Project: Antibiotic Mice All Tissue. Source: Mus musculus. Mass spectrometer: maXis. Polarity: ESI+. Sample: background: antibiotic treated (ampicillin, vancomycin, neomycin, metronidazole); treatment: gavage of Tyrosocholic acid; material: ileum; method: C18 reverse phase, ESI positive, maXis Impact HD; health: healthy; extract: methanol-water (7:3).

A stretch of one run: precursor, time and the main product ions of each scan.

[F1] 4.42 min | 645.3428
120.083:236 129.101:147 136.073:218 217.120:152 227.177:148 229.152:279 237.120:494 249.160:171 265.123:153 269.160:211 286.151:167 286.182:221 537.315:999 538.315:251

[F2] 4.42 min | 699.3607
120.082:212 175.119:211 215.138:633 225.123:243 230.075:269 243.132:641 303.178:387 416.265:460 454.197:505 472.211:249 579.324:351 601.263:341 666.356:999 667.350:288

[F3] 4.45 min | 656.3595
136.079:213 173.101:163 173.127:999 199.175:128 201.120:410 202.130:125 215.142:294 227.182:240 228.132:147 235.107:168 302.172:267 373.198:133 462.255:133 537.322:127

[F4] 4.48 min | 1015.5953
337.255:103 462.266:999 463.269:363 464.274:130 480.275:724 481.281:225 482.277:72 498.287:565 499.290:154 500.290:41 516.297:260 517.299:80

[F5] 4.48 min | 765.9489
187.108:81 337.250:99 462.264:999 463.270:258 464.277:189 480.275:666 481.279:178 482.273:53 498.285:595 499.288:225 500.284:95 516.297:356 517.305:92 518.296:44

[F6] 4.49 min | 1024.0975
462.269:256 464.269:57 480.275:513 481.275:175 496.277:67 498.283:757 499.289:181 500.279:73 516.295:999 517.290:171 518.293:95 1015.586:288 1016.615:153 1017.607:87

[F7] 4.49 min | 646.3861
132.102:64 148.114:68 169.098:77 215.138:999 216.137:109 227.170:186 243.141:82 286.174:130 340.250:85 462.256:91 473.239:64 480.291:75 497.235:118 569.274:73

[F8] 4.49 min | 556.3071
185.161:128 199.104:66 208.039:53 213.157:101 227.094:69 229.156:58 268.122:63 298.177:47 309.082:48 344.112:113 346.205:48 444.248:57 462.251:65 554.238:999

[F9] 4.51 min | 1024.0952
462.269:379 463.271:199 464.271:139 478.272:117 480.274:483 481.284:262 498.285:701 499.294:152 500.291:148 516.295:999 517.305:403 1013.578:115 1015.571:168 1016.588:160

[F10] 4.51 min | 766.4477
337.248:76 462.266:999 463.266:251 464.272:133 465.283:55 480.276:732 481.275:202 482.281:101 498.284:490 499.282:131 500.281:62 516.295:370 517.298:62 518.289:67

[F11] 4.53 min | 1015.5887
227.143:83 337.252:93 462.181:75 462.268:999 463.270:334 464.288:99 480.275:615 481.287:157 498.287:554 499.292:204 500.304:78 516.303:213 517.294:91 530.270:80

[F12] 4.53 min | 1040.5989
462.269:439 480.279:334 481.293:145 498.218:163 498.289:493 499.300:236 516.301:650 517.298:165 533.327:250 538.278:340 1031.591:999 1032.587:654 1033.513:162 1033.594:285

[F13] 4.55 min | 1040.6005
462.266:751 463.273:180 480.276:724 482.269:221 498.286:853 499.285:206 500.290:184 516.293:999 517.287:275 533.325:241 538.275:360 1031.592:819 1032.592:698 1033.590:248

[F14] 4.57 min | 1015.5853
207.063:86 337.250:118 462.265:999 463.271:373 464.268:215 480.272:861 481.278:249 498.283:457 499.290:260 500.277:133 516.297:247 517.290:94 538.275:84 1004.504:76

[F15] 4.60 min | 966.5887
244.166:999 357.246:283 462.264:745 463.275:191 480.275:333 498.285:302 513.310:207 516.291:422 517.297:173 538.284:155 726.417:414 727.406:135 839.492:282 966.598:322

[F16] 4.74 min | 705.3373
120.081:114 136.076:124 162.053:413 173.088:112 177.051:141 187.105:167 190.045:187 191.055:134 199.150:130 208.058:999 244.161:211 299.166:124 337.234:122 480.276:119

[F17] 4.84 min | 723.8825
120.081:180 123.077:87 129.052:80 132.015:82 187.143:153 201.087:97 215.140:164 217.117:999 218.123:111 260.137:92 261.129:100 341.207:106 456.198:88 687.463:85

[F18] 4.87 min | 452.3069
96.068:94 97.026:87 97.103:111 110.071:999 112.087:87 130.066:126 136.077:137 156.075:377 157.073:116 175.117:104 183.146:90 406.296:243 407.300:86 452.306:506

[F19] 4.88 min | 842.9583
231.166:993 232.167:188 242.151:195 258.107:253 261.121:317 341.216:173 357.177:309 359.224:302 614.340:175 642.344:999 643.346:469 698.396:420 699.404:169 840.427:232

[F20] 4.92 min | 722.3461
136.073:999 137.080:159 173.126:113 175.070:246 203.063:620 215.130:120 216.092:136 229.156:135 329.179:124 338.132:174 366.128:653 367.131:177 393.269:106 678.271:108

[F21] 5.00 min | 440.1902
86.097:44 115.092:32 129.102:43 136.076:34 145.027:186 147.114:43 177.051:999 178.062:75 181.103:40 284.180:32 308.064:76 325.092:54 352.086:41 422.162:52

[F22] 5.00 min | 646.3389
86.096:111 177.052:143 185.133:99 215.136:999 216.138:190 244.100:75 272.157:80 274.133:81 356.182:72 464.274:153 465.277:89 466.307:121 496.235:77 644.003:78

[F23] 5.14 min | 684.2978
120.080:142 126.022:354 129.102:164 151.073:999 173.126:190 175.115:122 191.106:294 205.119:273 234.077:319 248.085:146 263.110:122 358.207:226 508.269:307 622.027:148

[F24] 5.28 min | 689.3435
146.059:61 192.064:172 201.091:58 337.250:140 462.263:999 463.226:62 463.268:323 464.259:81 653.319:90 654.342:75 671.342:100 686.389:54 687.369:56 689.345:106

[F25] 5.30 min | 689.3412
126.019:130 146.058:139 174.058:99 192.061:276 208.061:182 209.124:86 319.240:142 337.249:558 338.250:92 339.256:67 462.264:999 463.274:336 464.261:75 687.351:79

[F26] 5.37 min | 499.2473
85.030:67 95.086:105 123.043:999 124.047:63 129.102:71 147.041:285 149.061:75 163.072:102 177.088:80 277.211:256 305.207:904 306.209:145 370.209:121 381.202:60

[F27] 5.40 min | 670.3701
123.044:41 129.101:34 159.089:36 159.098:35 170.087:35 200.135:35 333.240:277 334.242:91 435.271:132 436.276:56 494.342:999 495.346:267 496.345:96 670.378:200

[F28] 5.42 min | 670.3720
120.079:64 123.040:50 159.087:41 240.092:34 317.123:40 329.140:38 333.238:254 334.237:37 351.248:34 435.272:60 436.277:48 494.341:999 495.345:290 670.365:242

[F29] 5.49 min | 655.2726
84.082:85 86.095:99 120.078:136 159.083:77 169.081:66 175.114:69 187.096:72 188.140:63 201.121:117 202.122:65 223.076:65 228.133:65 653.342:65 655.268:999

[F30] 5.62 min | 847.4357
86.097:174 120.079:149 189.125:149 219.132:122 246.139:681 317.178:999 343.118:274 414.153:972 415.163:241 430.261:163 527.242:565 528.250:115 614.265:173 743.338:157

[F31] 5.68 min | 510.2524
119.087:112 136.075:147 138.049:142 154.079:84 251.137:135 253.096:104 254.112:118 255.118:109 281.124:80 300.114:184 367.198:248 413.198:726 414.204:129 510.256:999

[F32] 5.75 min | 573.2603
116.065:105 129.106:52 136.081:75 159.083:74 171.113:77 173.129:74 187.076:57 242.083:59 258.123:52 397.230:999 398.234:435 399.248:83 413.197:61 568.264:57

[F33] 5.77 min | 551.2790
151.073:999 152.075:65 175.073:256 175.145:43 176.073:49 177.087:99 191.103:319 192.108:64 193.157:53 201.121:48 205.117:117 217.084:145 247.092:212 440.241:45

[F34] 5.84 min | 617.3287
151.074:896 175.077:277 176.080:215 191.107:999 205.121:526 217.084:823 227.170:241 229.111:223 247.096:350 291.082:637 339.228:196 423.279:370 439.311:263 615.344:626

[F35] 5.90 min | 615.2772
107.084:32 136.073:72 147.110:31 215.135:33 233.161:31 243.109:38 285.124:132 299.134:36 313.106:55 313.152:999 314.155:318 315.155:38 315.178:35 419.187:33

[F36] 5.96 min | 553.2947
110.069:67 131.083:73 135.075:65 141.017:90 151.074:999 175.072:311 176.072:60 177.090:64 191.105:385 205.120:90 217.082:189 218.081:62 247.087:73 359.255:98

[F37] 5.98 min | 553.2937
110.069:145 131.084:87 136.077:57 151.075:999 175.075:206 176.079:97 191.103:224 205.115:51 215.071:51 217.084:96 218.087:59 247.094:107 291.086:101 359.252:85

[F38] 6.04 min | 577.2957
149.125:91 151.073:999 152.078:82 175.073:338 177.089:178 183.108:76 191.103:746 192.107:108 205.120:196 217.086:395 219.133:106 247.096:237 273.073:87 291.084:252

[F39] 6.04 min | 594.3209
120.078:124 141.015:117 151.033:174 151.073:999 152.073:186 173.088:94 175.069:178 177.088:181 191.106:575 192.109:112 205.120:173 255.102:126 314.156:91 375.195:121

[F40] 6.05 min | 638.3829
119.088:95 120.078:130 129.097:99 151.075:519 157.130:97 165.090:999 173.098:174 175.075:122 179.116:106 189.086:99 191.104:232 227.114:126 252.100:104 341.117:108

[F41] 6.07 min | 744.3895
126.021:201 129.097:59 131.067:81 137.094:61 165.090:999 166.092:244 189.107:62 229.101:59 291.264:94 320.189:98 334.197:94 416.279:304 417.278:151 418.280:131

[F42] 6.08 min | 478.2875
105.072:59 121.098:72 129.100:78 147.115:106 165.086:100 175.114:57 186.114:67 203.064:62 213.159:59 222.077:62 224.099:84 306.269:999 307.275:378 335.258:81

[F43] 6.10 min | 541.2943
86.097:41 110.071:57 111.044:60 120.080:41 123.043:355 137.057:45 147.043:90 161.060:68 184.072:999 185.075:59 319.255:64 347.255:310 348.256:102 451.240:42

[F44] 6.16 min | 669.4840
109.088:16 110.069:17 119.082:24 136.073:46 165.088:96 180.130:17 185.158:17 209.106:17 209.168:18 408.222:18 504.235:24 622.043:20 667.471:21 669.484:999

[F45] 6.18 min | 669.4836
110.073:73 120.082:48 136.070:67 165.090:271 172.125:58 173.131:56 187.149:83 283.248:47 285.030:49 337.224:64 338.668:59 584.261:47 659.296:46 669.482:999

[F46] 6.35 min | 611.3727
109.060:97 110.070:101 120.082:122 137.059:999 138.061:206 161.054:101 163.071:104 177.092:133 191.105:143 203.066:155 233.085:113 277.068:133 398.352:95 417.342:186

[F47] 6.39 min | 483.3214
86.096:69 104.105:194 124.999:103 184.071:999 299.253:45

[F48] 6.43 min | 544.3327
86.094:31 104.105:320 105.107:42 110.067:34 125.000:58 137.128:31 146.981:82 184.070:999 185.075:40 337.277:51 483.242:236 484.244:131

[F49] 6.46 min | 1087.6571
104.105:228 184.069:137 520.334:999 521.336:320 522.333:79 542.316:258 544.336:348 545.341:129 566.318:168 568.333:748 569.334:185 570.341:70 1085.622:75 1087.663:270

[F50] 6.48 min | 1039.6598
104.105:155 184.070:131 503.332:47 520.334:999 521.335:576 522.277:37 522.340:118 542.313:129 544.320:70 566.311:46 568.338:53 1030.471:38 1036.471:34 1039.664:257

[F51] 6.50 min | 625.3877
151.073:999 152.075:90 165.087:47 175.072:183 191.104:90 217.081:160 247.091:56 291.083:74 431.346:34 496.349:48 540.000:74 558.013:38 622.023:632 623.023:218

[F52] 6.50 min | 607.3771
110.071:53 151.073:999 152.074:49 175.073:476 176.078:71 191.102:41 216.071:48 217.084:217 247.095:125 249.115:49 273.076:54 291.080:117 292.089:44 496.342:111

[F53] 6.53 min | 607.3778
84.081:58 105.066:83 151.073:999 152.076:292 175.073:495 191.107:85 216.069:137 217.082:295 218.087:148 247.090:281 248.097:117 291.088:168 329.052:59 496.352:205

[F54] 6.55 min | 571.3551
129.101:106 143.107:73 147.115:111 184.072:999 185.076:171 189.084:90 203.176:78 217.083:719 218.084:88 247.087:212 248.096:112 286.158:100 291.082:183 387.282:88

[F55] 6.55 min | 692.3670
86.097:94 129.102:65 130.087:74 136.072:75 187.154:72 192.959:67 197.131:79 200.137:82 242.145:70 267.187:65 298.140:65 308.069:96 454.222:64 692.362:999

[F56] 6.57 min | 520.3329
86.096:122 104.108:306 124.991:82 146.981:513 148.989:94 184.039:50 184.069:999 185.076:122 257.240:45 313.262:327 314.273:113 380.183:51 459.244:118 518.342:43

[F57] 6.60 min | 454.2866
95.084:80 96.089:33 155.008:79 173.016:34 239.238:31 257.243:65 282.274:218 283.275:60 313.268:999 314.273:131

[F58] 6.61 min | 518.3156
86.095:149 104.106:160 111.021:42 123.078:45 124.997:109 125.137:41 146.980:566 184.071:999 201.123:42 257.248:44 313.270:219 314.271:117 337.269:91 459.234:137

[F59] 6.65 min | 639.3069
95.089:70 120.080:62 132.086:52 165.043:59 165.087:999 166.086:59 199.017:119 217.015:62 217.033:71 217.078:65 232.056:54 463.276:454 464.283:156 465.288:131

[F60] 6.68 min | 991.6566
104.105:67 184.070:58 496.331:999 497.334:250 498.336:46 991.657:169

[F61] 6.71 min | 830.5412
104.106:502 104.132:74 184.070:173 189.110:50 203.061:52 326.182:55 459.244:448 460.245:78 496.329:68 497.327:56 518.247:114 518.316:999 519.315:362 617.321:53

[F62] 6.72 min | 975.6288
104.105:87 184.074:129 394.050:35 480.267:42 488.214:38 488.263:105 496.248:107 496.327:999 497.345:320 498.295:70 498.326:120 519.322:44 559.293:45 838.734:39

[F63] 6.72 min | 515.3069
104.105:706 134.028:37 146.977:159 184.067:35 268.230:47 313.274:89 328.284:36 340.287:38 459.240:999 460.246:99 460.285:36 462.248:41 478.294:34 486.333:31

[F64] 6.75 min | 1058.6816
104.107:81 216.058:116 217.190:94 269.214:125 296.098:68 339.284:210 419.250:73 437.220:68 462.290:258 479.261:92 480.302:999 481.306:440 482.293:75 496.334:167

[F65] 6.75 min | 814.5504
86.094:54 104.106:455 184.069:68 229.143:63 279.223:38 348.182:51 459.242:344 460.251:56 516.287:51 518.242:52 518.315:999 519.313:284 520.337:85 533.259:39

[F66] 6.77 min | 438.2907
98.983:43 140.065:45 155.007:95 266.281:999 267.282:171 268.285:48 284.291:170 285.293:51 364.257:34 438.293:32

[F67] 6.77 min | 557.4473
95.084:144 119.083:228 131.081:201 133.099:148 145.098:300 161.127:305 175.143:210 187.143:285 189.157:210 217.189:140 317.243:162 521.425:229 539.447:136 557.443:999

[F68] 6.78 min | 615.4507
301.212:220 302.213:53 319.222:999 320.224:183

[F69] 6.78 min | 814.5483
104.104:364 127.084:58 153.099:56 184.075:122 185.069:59 189.123:55 298.204:56 459.247:343 460.258:90 518.262:98 518.314:999 519.315:127 572.274:55 774.394:57

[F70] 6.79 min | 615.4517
187.143:41 189.162:35 301.204:232 302.208:64 319.219:999 320.222:211 321.228:30 338.196:30 436.278:31

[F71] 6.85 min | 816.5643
104.105:527 184.063:40 485.264:509 486.262:105 487.258:49 544.334:999 545.265:39 545.339:247 546.325:61

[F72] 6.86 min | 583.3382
95.087:108 123.042:922 147.040:196 155.005:131 179.039:105 184.073:136 203.068:108 361.303:176 389.298:999 390.299:221 413.294:189 414.308:97 455.307:126 465.287:113

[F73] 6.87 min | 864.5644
104.107:297 105.111:63 230.150:33 485.255:297 486.262:80 513.215:33 544.330:999 545.337:213 546.321:54

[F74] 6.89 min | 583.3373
95.085:150 111.043:130 123.040:999 147.042:484 148.049:102 155.008:247 189.055:129 241.194:105 361.300:106 389.301:836 390.311:342 437.309:157 455.315:104 558.024:109

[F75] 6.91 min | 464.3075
107.082:57 110.072:168 113.001:100 135.120:60 136.953:66 155.008:83 224.102:58 292.295:999 293.296:171 310.304:246 337.196:69 390.263:63 446.254:71 464.305:57

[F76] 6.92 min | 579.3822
95.085:168 141.018:999 147.112:192 159.114:167 179.183:210 184.070:184 187.146:177 241.189:224 255.214:290 259.203:182 367.333:558 368.345:250 385.342:256 386.351:156

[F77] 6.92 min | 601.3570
141.018:152 155.011:230 165.091:999 173.017:135 179.106:127 199.020:494 205.116:122 217.031:133 218.032:120 341.119:228 341.298:508 342.304:111 425.335:539 426.343:139

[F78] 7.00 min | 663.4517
255.182:31 325.208:218 326.200:44 337.274:56 341.198:98 343.219:999 344.224:183 622.040:33

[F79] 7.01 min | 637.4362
114.054:44 129.040:40 136.074:53 165.092:83 179.067:80 257.147:42 317.205:999 318.212:125 319.207:87 320.218:39 343.221:201 344.221:53 349.262:47 635.392:42

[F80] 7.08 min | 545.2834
104.106:262 184.070:999 185.082:34 191.070:42 194.999:35 207.999:232 227.925:30 258.108:91 306.247:36 341.300:168 443.242:88 461.260:556 530.355:50

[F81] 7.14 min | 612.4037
137.058:999 138.062:111 141.017:99 151.074:63 161.056:151 163.074:78 177.089:435 191.103:150 193.115:52 203.066:119 233.078:49 277.066:143 279.076:51 466.327:77

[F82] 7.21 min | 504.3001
120.964:260 145.999:75 164.003:101 176.994:96 190.956:76 195.001:432 228.972:74 341.299:764 342.305:130 381.283:97 443.246:155 461.257:999 462.260:333 477.214:115

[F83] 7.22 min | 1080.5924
299.133:59 300.137:46 313.107:49 313.150:999 314.155:210 341.303:45 464.305:33 482.319:116 483.328:41 504.303:49 599.282:127 600.281:72

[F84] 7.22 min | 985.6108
341.303:152 342.302:40 443.239:35 461.249:58 461.288:31 464.318:44 482.310:100 483.333:42 504.302:999 505.306:203 506.335:32

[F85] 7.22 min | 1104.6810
341.303:181 342.302:32 464.305:150 465.314:35 482.318:999 483.322:222 484.326:52

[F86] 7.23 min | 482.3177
95.086:38 98.983:49 109.102:34 155.008:48 310.306:296 311.307:68 341.300:999 342.303:230

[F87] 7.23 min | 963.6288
341.301:385 342.304:66 421.264:35 464.308:210 465.310:57 482.318:999 483.320:254 484.323:37

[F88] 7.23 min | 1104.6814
341.301:183 342.311:43 464.306:177 465.313:60 482.316:999 483.326:242

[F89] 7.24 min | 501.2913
109.103:34 130.064:33 145.998:58 164.007:47 195.002:33 341.296:181 443.246:159 461.257:999 462.271:51 496.243:38 499.368:36

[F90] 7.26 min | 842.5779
146.980:130 341.299:41 487.272:312 488.275:66 546.345:999 547.351:349 548.364:42

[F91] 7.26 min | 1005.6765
104.105:126 184.071:929 186.086:50 286.172:43 341.249:43 451.156:49 506.339:53 524.365:999 525.360:195 546.352:115 574.222:46
